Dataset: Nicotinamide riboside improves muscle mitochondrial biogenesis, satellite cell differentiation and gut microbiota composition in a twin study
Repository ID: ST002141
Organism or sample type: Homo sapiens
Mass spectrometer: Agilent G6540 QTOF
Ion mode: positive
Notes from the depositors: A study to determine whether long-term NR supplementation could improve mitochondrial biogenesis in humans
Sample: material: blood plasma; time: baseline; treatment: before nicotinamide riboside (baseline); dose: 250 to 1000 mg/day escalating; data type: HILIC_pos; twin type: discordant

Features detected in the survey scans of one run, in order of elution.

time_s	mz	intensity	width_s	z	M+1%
118	206.118	5.2e2	4	-	-
119	337.143	9.4e2	21	-	-
119	570.257	7.2e2	4	-	-
119	615.487	7.1e2	15	-	-
119	222.111	4.4e2	4	-	-
119	1074.556	4.2e2	2	-	-
119	615.182	3.7e2	4	-	-
120	256.119	7.1e2	2	-	-
120	174.124	7.0e2	13	-	-
120	309.295	3.8e2	8	-	-
120	1027.579	9.2e2	4	-	-
120	312.157	6.5e2	5	-	-
120	235.121	5.5e2	4	-	-
120	325.202	5.2e2	9	-	-
120	565.250	4.8e2	4	-	-
120	287.174	4.2e2	6	-	-
120	761.589	4.0e2	4	-	-
120	1029.590	4.0e2	3	-	-
120	147.983	4.0e2	33	-	-
120	364.141	3.9e2	4	-	-
121	352.165	2.1e3	4	-	-
121	243.134	1.9e3	5	-	-
121	229.196	7.7e2	13	-	-
121	358.095	6.2e2	12	-	-
121	659.517	5.0e2	6	-	-
121	548.332	4.6e2	3	-	-
121	208.135	4.4e2	4	-	-
121	319.283	4.2e2	6	-	-
121	172.096	4.1e2	7	-	-
121	1003.583	6.9e2	4	1	79
121	546.255	6.6e2	7	-	-
121	535.316	4.8e2	5	-	-
121	484.404	4.6e2	23	-	-
121	591.180	4.5e2	2	-	-
122	540.248	8.9e2	4	-	-
122	251.156	4.6e2	7	-	-
123	396.361	4.1e2	7	-	-
123	983.609	3.8e2	4	-	-
123	534.316	1.7e3	6	1	27
123	242.221	6.6e2	18	-	-
124	109.076	7.2e2	4	-	-
124	363.310	6.9e2	14	-	-
124	372.274	5.3e2	4	-	-
124	213.140	5.3e2	9	-	-
124	364.306	4.4e2	17	-	-
125	496.421	2.1e3	101	-	-
125	180.101	6.5e2	4	-	-
125	247.108	5.4e2	6	-	-
125	248.093	1.2e3	4	-	-
125	333.300	7.5e2	37	-	-
125	358.205	7.0e2	7	-	-
125	518.264	6.9e2	4	-	-
125	156.113	6.7e2	5	-	-
125	378.177	6.6e2	4	-	-
125	184.143	5.8e2	16	-	-
125	147.077	5.5e2	3	-	-
125	961.618	4.8e2	2	-	-
125	440.388	4.2e2	5	-	-
125	256.178	4.1e2	7	-	-
125	394.316	4.1e2	5	-	-
125	982.597	3.7e2	4	-	-
126	537.535	1.1e3	98	1	47
126	279.161	5.3e2	2	-	-
126	563.242	5.0e2	4	-	-
126	112.050	6.7e2	4	-	-
126	243.206	5.8e2	21	-	-
126	708.494	5.3e2	13	-	-
126	120.101	3.8e2	5	-	-
127	148.041	1.1e3	4	-	-
127	126.066	1.1e3	3	-	-
127	195.146	5.6e2	7	-	-
127	119.089	4.8e2	34	-	-
127	125.090	4.7e2	5	-	-
127	786.599	4.6e2	5	-	-
127	272.232	4.4e2	7	-	-
127	523.262	3.9e2	8	-	-
128	122.054	9.8e2	10	-	-
128	181.134	5.5e2	20	-	-
128	153.138	4.5e2	4	-	-
128	468.306	4.3e2	7	-	-
128	406.201	3.7e2	23	-	-
128	274.165	5.3e2	4	-	-
128	659.509	3.9e2	10	-	-
128	358.096	3.8e2	4	-	-
129	522.258	1.2e3	9	-	-
129	702.537	6.5e2	13	-	-
129	166.072	5.3e2	5	-	-
129	298.114	2.0e3	4	-	-
129	955.577	1.6e3	4	1	45
129	129.102	1.1e3	5	-	-
129	516.250	9.9e2	4	-	-
129	977.556	8.3e2	4	1	51
129	168.120	5.9e2	10	-	-
129	289.291	5.5e2	6	-	-
129	782.567	5.4e2	40	-	-
129	309.298	5.2e2	9	-	-
129	566.565	4.5e2	6	-	-
129	141.102	4.4e2	4	-	-
129	222.113	4.2e2	4	-	-
129	460.279	4.2e2	2	-	-
130	333.144	7.9e2	4	-	-
130	239.148	7.3e2	25	-	-
130	208.170	5.6e2	11	-	-
130	357.687	5.3e2	4	-	-
131	697.337	7.5e2	5	-	-
131	300.203	5.0e2	7	-	-
131	172.098	4.0e2	4	-	-
131	200.165	3.9e2	5	-	-
131	542.430	3.9e2	10	-	-
131	245.187	1.6e3	4	-	-
131	601.469	5.9e2	12	-	-
131	145.076	5.5e2	5	-	-
131	688.518	4.0e2	23	-	-
132	144.102	1.2e3	4	-	-
132	440.386	5.0e2	4	-	-
132	156.112	4.2e2	16	-	-
132	115.086	3.9e2	7	-	-
132	226.182	8.5e2	17	-	-
132	498.257	8.2e2	5	1	37
132	565.566	8.1e2	29	-	-
132	193.141	5.7e2	5	-	-
132	224.174	4.4e2	12	-	-
132	206.189	4.0e2	6	-	-
133	230.137	8.1e2	5	-	-
134	224.129	8.4e2	4	-	-
134	229.199	6.8e2	10	-	-
134	381.337	6.2e2	10	-	-
134	257.221	5.1e2	8	-	-
134	318.181	5.1e2	4	-	-
134	365.341	3.9e2	4	-	-
134	195.148	6.1e2	17	-	-
134	408.329	3.9e2	5	-	-
135	271.093	1.2e3	4	-	-
135	425.365	8.9e2	22	-	-
135	200.140	7.7e2	2	-	-
135	541.449	5.8e2	37	-	-
136	452.277	1.1e3	5	-	-
136	280.240	4.3e2	9	-	-
137	296.150	1.2e3	5	-	-
137	90.091	1.0e3	4	-	-
137	199.130	7.8e2	15	-	-
137	572.453	4.9e2	6	-	-
137	299.140	1.0e3	7	-	-
137	272.235	7.6e2	6	-	-
137	386.126	5.7e2	13	-	-
138	336.313	1.3e3	24	-	-
138	234.222	8.0e2	6	-	-
138	157.133	5.8e2	7	-	-
138	659.514	5.3e2	4	-	-
138	193.143	5.0e2	5	-	-
139	114.055	8.5e2	10	-	-
139	365.346	7.1e2	11	-	-
139	351.329	5.9e2	24	-	-
139	262.253	5.8e2	15	-	-
139	283.176	4.6e2	21	-	-
139	372.274	4.2e2	13	-	-
139	257.225	5.6e2	7	-	-
139	425.369	5.4e2	5	-	-
139	279.157	4.0e2	7	-	-
139	162.128	3.9e2	8	-	-
140	466.299	1.2e3	4	1	30
140	453.398	9.7e2	14	-	-
140	227.172	9.5e2	5	-	-
140	428.383	6.0e2	13	-	-
140	488.280	4.9e2	6	-	-
140	398.374	4.5e2	10	-	-
140	136.050	4.2e2	9	-	-
141	644.494	9.3e2	21	-	-
141	571.457	8.5e2	5	-	-
141	199.134	5.8e2	4	-	-
142	250.144	1.1e3	3	-	-
142	237.234	6.7e2	6	-	-
142	242.223	5.3e2	18	-	-
142	408.332	4.9e2	9	-	-
142	347.313	4.7e2	20	-	-
142	391.340	6.4e2	4	-	-
142	115.087	4.6e2	7	-	-
143	521.272	5.1e2	7	-	-
143	289.290	4.7e2	5	-	-
143	497.427	8.0e2	6	-	-
143	454.375	4.3e2	5	-	-
145	155.081	5.1e2	2	-	-
145	410.347	4.7e2	18	-	-
145	223.218	4.2e2	11	-	-
145	298.047	3.9e2	5	-	-
145	226.179	6.6e2	10	-	-
145	317.147	5.5e2	7	-	-
145	528.432	5.2e2	9	-	-
145	565.571	3.8e2	8	-	-
146	498.400	5.0e2	11	-	-
146	131.161	4.3e2	7	-	-
146	290.284	4.3e2	20	-	-
147	213.142	5.1e2	16	-	-
147	309.298	4.2e2	10	-	-
147	675.672	3.9e2	15	-	-
147	234.222	5.0e2	9	-	-
147	326.143	4.9e2	4	-	-
147	325.198	4.3e2	5	-	-
147	300.205	3.9e2	9	-	-
148	109.076	6.3e2	41	-	-
